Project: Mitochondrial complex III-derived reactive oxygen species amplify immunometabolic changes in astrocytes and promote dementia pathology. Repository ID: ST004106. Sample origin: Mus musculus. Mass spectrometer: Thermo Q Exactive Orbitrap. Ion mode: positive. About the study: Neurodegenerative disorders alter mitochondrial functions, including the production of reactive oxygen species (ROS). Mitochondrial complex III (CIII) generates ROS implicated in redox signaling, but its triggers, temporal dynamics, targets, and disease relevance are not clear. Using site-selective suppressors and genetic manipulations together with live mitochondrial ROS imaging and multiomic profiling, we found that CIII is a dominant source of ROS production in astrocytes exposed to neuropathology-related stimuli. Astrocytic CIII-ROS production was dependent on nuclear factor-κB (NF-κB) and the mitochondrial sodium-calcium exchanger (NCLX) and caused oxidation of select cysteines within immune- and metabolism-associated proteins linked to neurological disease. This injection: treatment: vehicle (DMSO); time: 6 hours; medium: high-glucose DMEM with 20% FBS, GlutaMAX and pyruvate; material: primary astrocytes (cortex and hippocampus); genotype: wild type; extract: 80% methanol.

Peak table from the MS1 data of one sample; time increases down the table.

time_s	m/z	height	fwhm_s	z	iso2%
864	794.884	4.0e4	13	-	-
864	386.901	3.6e4	11	-	-
866	444.031	1.0e5	19	-	-
866	192.005	7.8e4	13	-	-
867	277.031	7.7e4	20	-	-
867	299.013	3.6e4	22	-	-
868	239.139	2.7e5	189	1	-
868	524.955	2.2e5	16	1	14
868	564.997	1.6e5	16	1	17
868	621.940	1.4e5	14	1	23
868	719.915	1.1e5	13	1	19
868	259.021	9.1e4	18	-	-
868	118.083	4.6e4	34	-	-
868	294.058	3.8e4	16	-	-
869	244.023	2.5e5	18	1	16
869	374.941	1.1e5	13	-	-
869	133.028	7.9e4	10	-	-
869	724.874	7.7e4	22	1	-
869	431.891	6.4e4	14	-	-
869	436.845	5.3e4	13	-	-
869	606.920	4.2e4	19	-	-
869	257.932	4.0e4	13	-	-
869	278.909	3.4e4	22	-	-
871	142.938	1.8e5	19	-	-
871	357.923	1.3e5	22	1	17
871	137.983	8.8e4	13	-	-
871	262.887	6.8e4	14	-	-
871	202.997	6.0e4	16	-	-
871	241.154	5.0e4	296	-	-
871	379.896	5.0e4	14	-	-
871	252.977	4.5e4	10	-	-
871	248.076	4.3e4	20	-	-
872	183.965	1.3e5	19	-	-
872	194.048	3.9e4	14	-	-
872	181.014	3.5e4	91	-	-
873	300.974	1.4e5	22	1	-
873	414.872	5.8e4	20	-	-
874	127.086	6.3e4	379	-	-
877	379.906	4.6e4	24	-	-
877	436.856	4.1e4	10	-	-
880	118.082	5.3e4	96	-	-
880	723.890	5.1e4	23	-	-
881	522.987	2.1e5	17	1	-
881	701.913	9.3e4	15	-	-
882	546.987	3.1e5	15	1	7
882	603.937	2.4e5	15	1	14
882	527.941	7.8e4	17	-	-
882	625.919	5.8e4	15	-	-
882	310.008	5.6e4	18	-	-
882	365.049	4.5e4	15	-	-
883	115.086	3.4e5	23	-	-
885	264.053	4.6e4	17	-	-
886	697.987	3.5e4	14	-	-
886	315.067	3.5e4	17	-	-
887	215.016	4.2e5	15	-	-
888	256.030	1.3e5	18	-	-
888	375.988	7.2e4	23	-	-
888	274.040	5.7e4	19	-	-
888	189.134	5.4e4	21	-	-
890	275.024	2.7e5	18	1	13
890	354.006	2.6e5	19	1	13
890	410.957	1.3e5	18	1	-
890	297.006	1.1e5	23	1	15
890	251.160	6.7e4	22	-	-
890	334.962	3.9e4	26	-	-
891	236.998	1.1e5	22	-	-
891	432.939	9.5e4	22	-	-
891	120.102	5.7e4	259	-	-
891	508.933	3.6e4	15	-	-
895	163.107	4.5e4	21	-	-
895	161.120	4.2e4	23	-	-
896	181.028	1.0e5	38	-	-
896	222.055	4.5e4	41	-	-
896	477.879	3.5e4	56	-	-
897	414.884	1.0e5	50	-	-
897	302.980	3.7e4	59	-	-
899	714.641	3.9e4	45	-	-
899	714.475	3.5e4	26	3	-
903	357.933	1.8e5	56	-	-
903	379.915	1.2e5	53	-	-
903	161.121	7.7e4	19	-	-
903	436.866	7.4e4	45	-	-
903	306.075	4.1e4	31	-	-
903	420.929	3.8e4	43	-	-
903	499.861	3.6e4	34	-	-
904	183.110	2.2e5	21	1	-
904	458.847	5.5e4	40	-	-
904	300.891	4.3e4	45	-	-
905	72.081	8.0e4	25	-	-
905	162.125	7.7e4	22	-	-
905	340.062	6.5e4	36	-	-
905	714.559	4.7e4	41	-	-
905	243.118	4.6e4	19	-	-
907	300.983	2.6e5	59	1	-
907	281.074	6.0e4	18	-	-
908	145.105	1.1e5	21	-	-
908	322.965	9.0e4	53	-	-
908	164.930	6.9e4	50	-	-
908	240.924	6.0e4	49	-	-
908	322.915	4.1e4	39	-	-
909	259.956	4.2e4	50	-	-
909	380.857	4.1e4	32	-	-
910	424.101	1.8e5	14	1	-
910	452.011	4.5e4	18	-	-
910	281.938	4.5e4	47	-	-
912	243.983	1.8e5	50	-	-
912	207.080	8.5e4	21	-	-
912	247.003	6.9e4	44	-	-
912	401.897	4.1e4	43	-	-
912	456.966	3.5e4	17	-	-
913	434.984	1.4e5	17	-	-
913	183.974	9.7e4	53	-	-
914	262.906	8.5e4	49	-	-
914	266.966	5.4e4	85	-	-
914	412.894	3.7e4	54	-	-
916	372.034	1.3e5	17	-	-
916	284.959	6.3e4	45	-	-
917	223.041	3.4e4	64	-	-
918	487.212	3.6e4	30	-	-
920	466.112	3.9e4	13	-	-
920	158.922	3.9e4	59	-	-
920	714.725	3.7e4	43	-	-
922	763.900	6.9e4	17	-	-
923	545.963	1.6e5	19	1	-
923	581.003	9.7e4	19	1	20
923	285.009	3.7e4	53	-	-
926	563.976	4.0e5	18	1	16
926	643.943	2.5e5	17	1	17
926	586.993	1.8e5	19	1	19
926	562.993	1.8e5	19	1	-
926	665.925	7.2e4	17	-	-
926	741.919	7.1e4	17	1	-
926	545.982	3.4e4	19	-	-
927	585.958	5.2e4	18	-	-
931	325.160	3.0e5	26	1	-
931	223.082	4.5e4	58	-	-
931	165.045	3.7e4	12	-	-
932	358.029	4.8e4	19	-	-
932	347.142	3.7e4	26	-	-
934	341.003	1.1e5	21	-	-
935	670.102	3.5e4	25	-	-
936	189.134	7.9e4	22	-	-
938	463.012	1.1e5	36	-	-
938	484.994	5.5e4	41	-	-
938	130.080	5.0e4	10	-	-
938	692.071	4.7e4	28	-	-
939	152.082	3.7e4	308	-	-
941	387.030	7.9e4	36	-	-
943	147.104	1.7e5	10	-	-
943	130.090	8.0e4	22	-	-
943	147.126	7.5e4	16	-	-
943	147.100	6.9e4	19	-	-
943	147.097	6.8e4	10	-	-
943	269.056	5.0e4	33	-	-
943	153.066	4.7e4	362	-	-
943	172.097	4.2e4	360	-	-
944	147.106	4.3e5	13	-	-
944	166.054	2.2e5	278	-	-
944	102.091	6.9e4	230	-	-
944	340.189	5.4e4	19	-	-
944	291.112	5.2e4	23	-	-
944	251.135	3.5e4	22	-	-
945	727.145	2.8e5	14	1	-
945	405.008	2.7e5	15	1	-
945	422.035	1.6e5	15	-	-
945	511.139	1.3e5	22	-	-
945	435.146	8.8e4	22	-	-
945	399.144	4.7e4	29	-	-
945	329.068	4.6e4	28	-	-
946	413.164	2.7e5	20	1	10
946	749.128	1.1e5	11	1	-
946	308.217	7.2e4	27	-	-
946	533.123	6.0e4	22	-	-
946	461.292	4.5e4	10	-	-
946	311.035	4.1e4	33	-	-
946	163.107	4.1e4	23	-	-
946	847.093	3.4e4	9	-	-
948	293.218	2.7e5	15	1	-
948	337.169	9.3e4	20	-	-
948	581.040	7.9e4	15	-	-
948	112.076	7.5e4	28	-	-
948	873.250	6.0e4	11	-	-
948	513.127	5.1e4	20	-	-
948	435.133	4.0e4	14	-	-
948	74.023	4.0e4	19	-	-
948	225.089	3.8e4	22	-	-
948	140.082	3.7e4	271	-	-
949	315.187	2.8e5	19	1	16
949	251.085	1.5e5	36	-	-
949	289.053	1.5e5	32	-	-
949	146.165	8.8e4	53	-	-
949	603.025	7.5e4	22	-	-
949	101.107	6.8e4	22	-	-
949	131.083	4.8e4	20	-	-
949	135.055	3.8e4	320	-	-
949	140.107	3.6e4	240	-	-
949	149.059	3.4e4	181	-	-
950	191.076	2.5e5	28	-	-
950	130.081	9.5e4	20	-	-
950	268.060	4.9e4	31	-	-
950	512.143	3.8e4	18	-	-
950	154.050	3.6e4	155	-	-
950	136.021	3.5e4	307	-	-
952	365.035	1.6e5	36	-	-
952	122.096	1.1e5	415	-	-
952	275.207	8.2e4	18	-	-
952	147.124	6.4e4	24	-	-
952	123.040	3.8e4	69	-	-
953	327.079	9.2e4	30	-	-
953	425.014	4.4e4	32	-	-
954	250.037	7.0e4	38	-	-
954	363.046	3.5e4	28	-	-
955	267.070	6.9e4	33	-	-
955	483.004	3.6e4	20	-	-
957	267.058	3.1e5	34	-	-
957	387.017	9.9e4	39	-	-
957	320.217	3.5e4	30	-	-
958	289.040	1.4e5	34	-	-
958	408.999	3.9e4	39	-	-
960	118.082	5.4e4	74	-	-
962	124.076	4.9e4	360	-	-
966	168.052	4.9e4	274	-	-
966	373.321	3.7e4	319	-	-
967	175.108	1.7e5	28	-	-
967	167.081	4.7e4	362	-	-
968	187.037	4.5e4	110	-	-
969	175.110	4.3e5	9	-	-
969	167.055	6.5e4	180	-	-
969	171.095	4.5e4	307	-	-
971	155.081	4.2e4	187	-	-
972	70.065	1.4e5	15	-	-
972	175.101	7.4e4	23	-	-
972	165.058	3.6e4	29	-	-
974	295.077	2.9e5	25	-	-
974	175.129	2.8e5	28	-	-
974	175.133	1.3e5	20	-	-
974	386.206	1.2e5	29	-	-
974	295.065	1.1e5	28	-	-
974	176.139	5.1e4	112	-	-
974	399.049	3.7e4	23	-	-
976	202.180	3.3e5	427	1	-
976	317.046	1.5e5	27	-	-
976	219.082	1.4e5	25	-	-
976	317.059	1.2e5	24	-	-
976	227.069	9.3e4	228	-	-
976	253.096	6.1e4	28	-	-
976	373.054	3.4e4	16	-	-
977	298.135	9.6e4	24	-	-
977	469.175	4.1e4	15	-	-
977	290.268	3.9e4	297	-	-
977	371.199	3.6e4	19	-	-
977	208.081	3.5e4	85	-	-
978	393.041	1.3e5	28	-	-
978	157.108	7.1e4	28	-	-
978	415.036	4.7e4	22	-	-
978	114.102	4.3e4	28	-	-
978	136.112	4.2e4	351	-	-
978	117.074	3.6e4	25	-	-
978	127.039	3.5e4	80	-	-
978	357.074	3.4e4	15	-	-
979	349.230	1.6e5	16	-	-
979	336.091	1.4e5	25	-	-
979	104.082	5.8e4	50	-	-
979	213.074	5.4e4	20	-	-
979	259.106	4.0e4	22	-	-
979	536.164	3.6e4	49	-	-
979	361.093	3.4e4	24	-	-
981	257.109	2.3e5	25	-	-
981	415.023	9.1e4	25	-	-
981	371.212	8.0e4	16	-	-
981	237.196	7.8e4	375	-	-
981	491.018	6.2e4	28	-	-
981	116.107	3.5e4	79	-	-
982	279.091	1.6e5	28	1	-
982	175.104	8.5e4	16	-	-
982	175.096	6.0e4	25	-	-
982	513.000	4.3e4	27	-	-
983	118.082	5.3e4	46	-	-
983	259.190	4.6e4	377	-	-
983	318.048	3.8e4	28	-	-
985	175.112	4.1e5	13	-	-
985	74.096	1.9e5	379	-	-
985	355.085	8.9e4	27	-	-
985	202.122	3.4e4	302	-	-
986	185.164	3.8e4	323	-	-
987	184.045	1.6e5	214	-	-
987	111.044	3.5e4	304	-	-
988	161.117	4.5e4	329	-	-
990	337.933	3.9e4	91	-	-
991	458.847	3.6e4	73	-	-
992	142.035	9.3e4	265	-	-
993	207.080	9.4e4	54	-	-
995	158.922	3.9e4	105	-	-
996	285.009	5.3e4	77	-	-
997	414.884	3.4e4	96	-	-
999	264.011	5.0e4	129	-	-
1000	357.933	8.1e4	97	-	-
1000	313.933	3.6e4	84	-	-
1001	168.123	3.4e4	304	-	-
1009	539.999	3.4e4	16	-	-
1010	360.032	8.1e4	13	-	-
1010	407.054	6.0e4	16	-	-
1010	464.018	5.2e4	17	-	-
1012	304.066	1.3e5	14	1	-
1012	385.072	1.0e5	14	1	-
1012	366.040	9.1e4	16	-	-
1012	442.022	8.4e4	16	-	-
1012	464.004	6.7e4	16	-	-
1012	286.055	4.0e4	12	-	-
1012	561.981	3.7e4	16	-	-
1014	122.060	4.1e4	360	-	-
1014	309.094	3.5e4	61	-	-
1021	181.162	6.4e4	340	-	-
1023	240.011	9.0e4	98	-	-
1023	226.072	6.4e4	267	-	-
1025	116.143	6.6e4	355	-	-
1025	228.064	3.6e4	103	-	-
1027	262.906	9.1e4	73	-	-
1030	322.965	9.0e4	77	-	-
1030	379.915	7.3e4	73	-	-
1030	223.041	6.2e4	92	1	-
1030	355.944	3.6e4	72	-	-
1031	275.978	7.5e4	73	-	-
1031	300.891	4.6e4	68	-	-
1031	299.978	3.9e4	72	-	-
1031	359.915	3.7e4	73	-	-
1031	461.905	3.6e4	60	-	-
1033	88.112	2.9e5	518	-	-
1033	203.060	1.1e5	150	-	-
1033	244.983	3.6e4	67	-	-
1033	259.956	3.4e4	79	-	-
1034	118.082	5.6e4	83	-	-
1035	331.944	5.1e4	75	-	-
1035	208.025	3.8e4	75	-	-
1039	243.983	2.6e5	74	-	-
1040	322.915	6.1e4	67	-	-
1040	423.950	4.1e4	74	-	-
1040	432.887	3.9e4	75	-	-
1042	202.056	7.8e4	269	-	-
1042	293.988	5.0e4	73	-	-
1042	351.937	4.2e4	65	-	-
1042	412.894	4.0e4	74	-	-
1043	265.965	5.2e4	73	-	-
1043	344.897	3.6e4	72	-	-
1044	240.924	5.3e4	78	-	-
1044	346.981	4.7e4	42	-	-
1046	220.925	6.7e4	74	-	-
1046	329.005	6.4e4	107	-	-
1046	198.001	5.2e4	78	-	-
1047	227.060	3.3e5	188	-	-
1047	206.027	2.4e5	75	-	-
1047	100.076	2.1e5	418	-	-
1047	183.974	1.1e5	74	-	-
1047	298.944	6.1e4	70	-	-
1047	104.992	4.7e4	78	-	-
1047	454.869	4.2e4	43	-	-
1047	401.897	3.6e4	70	-	-
1047	456.858	3.4e4	68	-	-
1048	284.959	1.3e5	69	1	-
1048	162.034	8.4e4	155	-	-
1048	210.100	5.0e4	89	-	-
1048	245.980	3.8e4	74	-	-
1051	118.083	4.8e4	12	-	-
1051	385.994	3.9e4	69	-	-
1052	128.953	1.0e5	64	-	-
1052	306.941	5.4e4	61	-	-
